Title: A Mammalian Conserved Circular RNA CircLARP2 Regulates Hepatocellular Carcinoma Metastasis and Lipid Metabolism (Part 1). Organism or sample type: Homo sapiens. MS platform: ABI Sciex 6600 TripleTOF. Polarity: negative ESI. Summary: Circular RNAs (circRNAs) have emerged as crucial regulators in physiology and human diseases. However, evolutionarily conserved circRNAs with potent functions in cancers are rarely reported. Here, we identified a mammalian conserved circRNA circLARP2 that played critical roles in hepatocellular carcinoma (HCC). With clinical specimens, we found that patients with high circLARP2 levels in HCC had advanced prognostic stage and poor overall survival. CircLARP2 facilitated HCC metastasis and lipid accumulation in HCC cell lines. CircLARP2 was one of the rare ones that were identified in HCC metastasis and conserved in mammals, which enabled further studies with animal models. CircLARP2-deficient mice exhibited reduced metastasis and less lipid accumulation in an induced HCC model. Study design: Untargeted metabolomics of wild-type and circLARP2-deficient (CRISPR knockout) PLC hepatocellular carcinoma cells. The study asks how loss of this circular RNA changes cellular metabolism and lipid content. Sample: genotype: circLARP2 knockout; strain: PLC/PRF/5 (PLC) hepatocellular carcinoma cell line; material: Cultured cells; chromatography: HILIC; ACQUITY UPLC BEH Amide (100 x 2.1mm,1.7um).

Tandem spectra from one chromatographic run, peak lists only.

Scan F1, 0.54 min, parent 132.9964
59.965 → 33
60.979 → 100
99.929 → 33
102.989 → 33
132.998 → 100

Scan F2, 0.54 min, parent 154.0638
45.991 → 33
79.950 → 33
80.967 → 100
85.005 → 33
96.958 → 67

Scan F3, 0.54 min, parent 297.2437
96.957 → 13
109.065 → 33
111.079 → 9
138.061 → 9
138.067 → 22
138.077 → 9
139.040 → 52
149.136 → 9
154.062 → 62
167.142 → 45
179.106 → 22
183.016 → 100
184.019 → 41
195.138 → 69

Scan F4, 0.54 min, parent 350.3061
41.999 → 6
59.011 → 6
96.960 → 24
141.124 → 6
155.141 → 6
165.969 → 6
181.156 → 6
193.159 → 12
207.168 → 12
217.060 → 6
221.124 → 6
240.196 → 12
265.151 → 18
301.223 → 100

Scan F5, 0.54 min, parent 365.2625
59.012 → 7
79.955 → 54
80.962 → 7
82.950 → 2
94.981 → 2
96.962 → 16
119.056 → 2
273.087 → 7
283.260 → 100
285.243 → 5
353.054 → 45
353.196 → 23
353.344 → 16
354.058 → 5

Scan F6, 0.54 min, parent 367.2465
59.012 → 4
79.959 → 7
80.963 → 4
83.051 → 4
96.957 → 11
98.003 → 4
152.984 → 4
283.265 → 71
323.261 → 7
323.283 → 11
349.272 → 7
353.046 → 7
365.239 → 7
365.338 → 100

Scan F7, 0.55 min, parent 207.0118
79.961 → 49
80.965 → 3
82.955 → 3
96.961 → 3
103.965 → 5
115.056 → 3
119.020 → 3
126.989 → 3
136.018 → 3
143.053 → 100
192.117 → 3

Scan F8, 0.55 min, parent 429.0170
93.033 → 18
100.930 → 4
156.992 → 6
243.079 → 3
271.075 → 51
272.082 → 35
277.021 → 4
283.262 → 7
365.335 → 23
371.059 → 100
372.051 → 6
375.022 → 8

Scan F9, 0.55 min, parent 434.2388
59.012 → 4
69.000 → 1
79.958 → 3
80.962 → 1
106.983 → 1
124.005 → 2
167.015 → 1
271.061 → 1
272.073 → 1
272.096 → 1
371.059 → 3
373.049 → 2
374.244 → 16
434.236 → 100

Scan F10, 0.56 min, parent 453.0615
59.007 → 2
83.049 → 7
255.222 → 4
286.110 → 4
371.065 → 42
372.072 → 4
374.244 → 12
375.027 → 48
376.029 → 4
393.043 → 4
434.236 → 100
434.292 → 4
434.310 → 4
435.227 → 4

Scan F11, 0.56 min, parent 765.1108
371.057 → 100
372.059 → 3
765.110 → 52

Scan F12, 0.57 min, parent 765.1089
255.228 → 3
281.242 → 6
371.057 → 40
372.062 → 2
747.513 → 100
748.520 → 12
765.107 → 19

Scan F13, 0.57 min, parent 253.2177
59.010 → 8
59.018 → 17
79.959 → 100
80.963 → 8
83.048 → 8
96.957 → 8
125.098 → 8
139.000 → 8
151.077 → 8
157.129 → 17
167.071 → 8
168.073 → 8
171.137 → 8
196.074 → 17

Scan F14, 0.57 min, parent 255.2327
237.226 → 2
255.233 → 100

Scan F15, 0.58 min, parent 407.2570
61.988 → 2
68.997 → 27
78.958 → 26
82.954 → 2
104.978 → 2
110.984 → 46
112.986 → 57
167.009 → 100
237.220 → 2
239.237 → 39
307.277 → 7
339.264 → 3
375.223 → 5
407.251 → 71

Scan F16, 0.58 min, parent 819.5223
61.988 → 26
255.233 → 3
281.249 → 26
282.256 → 5
283.244 → 5
327.234 → 10
742.538 → 3
744.561 → 8
745.555 → 99
746.553 → 7
747.521 → 5
773.521 → 55
774.541 → 8
819.518 → 100

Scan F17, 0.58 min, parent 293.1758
68.997 → 4
71.012 → 2
136.093 → 2
192.116 → 11
193.155 → 5
205.126 → 2
218.092 → 4
220.145 → 64
221.153 → 100
236.106 → 41

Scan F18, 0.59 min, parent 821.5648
61.989 → 98
281.249 → 7
744.554 → 100
745.555 → 7
746.552 → 2
747.547 → 5
818.581 → 9
821.558 → 66

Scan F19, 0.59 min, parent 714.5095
227.199 → 1
251.201 → 2
253.219 → 39
254.226 → 2
255.240 → 4
279.235 → 8
281.256 → 22
450.269 → 1
460.289 → 1
478.293 → 3
712.241 → 1
712.283 → 1
714.516 → 100

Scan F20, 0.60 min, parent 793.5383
61.988 → 100
253.216 → 5
255.233 → 3
327.232 → 3
329.245 → 2
716.519 → 67
717.527 → 13
719.527 → 7
743.542 → 3
744.561 → 3
746.510 → 3
746.545 → 2
790.543 → 20

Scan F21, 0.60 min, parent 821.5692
61.988 → 100
281.246 → 6
742.530 → 3
744.550 → 91
745.558 → 5
747.566 → 5
818.589 → 7
821.562 → 57

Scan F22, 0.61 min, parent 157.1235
59.017 → 100
79.958 → 25
137.098 → 25

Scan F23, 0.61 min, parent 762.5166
253.212 → 9
255.231 → 13
283.246 → 6
301.216 → 6
303.229 → 13
327.234 → 28
328.241 → 5
329.250 → 8
452.278 → 6
688.491 → 43
722.516 → 5
738.504 → 23
739.512 → 6
762.508 → 100

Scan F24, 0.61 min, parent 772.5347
281.251 → 8
282.246 → 12
283.248 → 12
303.231 → 13
305.241 → 4
327.229 → 44
462.290 → 8
690.487 → 4
716.526 → 10
764.523 → 5
766.529 → 59
767.537 → 7
767.553 → 4
772.536 → 100

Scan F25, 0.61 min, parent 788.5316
253.219 → 7
281.244 → 10
283.239 → 9
327.234 → 30
478.293 → 5
714.504 → 52
715.508 → 3
715.541 → 2
766.537 → 6
766.564 → 2
772.536 → 37
773.482 → 2
773.548 → 2
788.525 → 100

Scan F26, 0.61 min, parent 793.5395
61.988 → 100
281.249 → 2
327.232 → 5
714.519 → 9
716.511 → 8
717.516 → 2
719.539 → 7
743.542 → 2
772.532 → 4
788.517 → 20
789.520 → 3
793.544 → 36

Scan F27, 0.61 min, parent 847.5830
61.989 → 100
714.501 → 4
714.531 → 3
716.538 → 5
718.529 → 4
719.508 → 4
719.546 → 5
770.565 → 5
772.560 → 4
773.564 → 11
788.521 → 7
793.540 → 44
794.522 → 4
847.577 → 51

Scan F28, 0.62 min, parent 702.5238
227.197 → 6
239.202 → 4
241.216 → 4
253.216 → 54
254.217 → 6
255.235 → 9
256.228 → 3
267.237 → 11
281.249 → 4
282.258 → 3
284.254 → 3
436.277 → 3
672.503 → 26
702.528 → 100

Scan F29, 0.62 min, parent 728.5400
253.219 → 11
255.233 → 6
265.217 → 3
267.235 → 35
279.233 → 8
281.249 → 64
282.251 → 8
464.274 → 3
464.313 → 3
478.284 → 3
702.495 → 5
702.540 → 9
726.540 → 39
728.545 → 100

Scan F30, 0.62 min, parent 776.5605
59.013 → 8
61.987 → 8
241.221 → 6
253.221 → 26
255.237 → 14
267.237 → 18
281.246 → 15
303.236 → 6
327.234 → 6
329.245 → 8
702.536 → 100
728.526 → 24
730.545 → 64
731.563 → 15
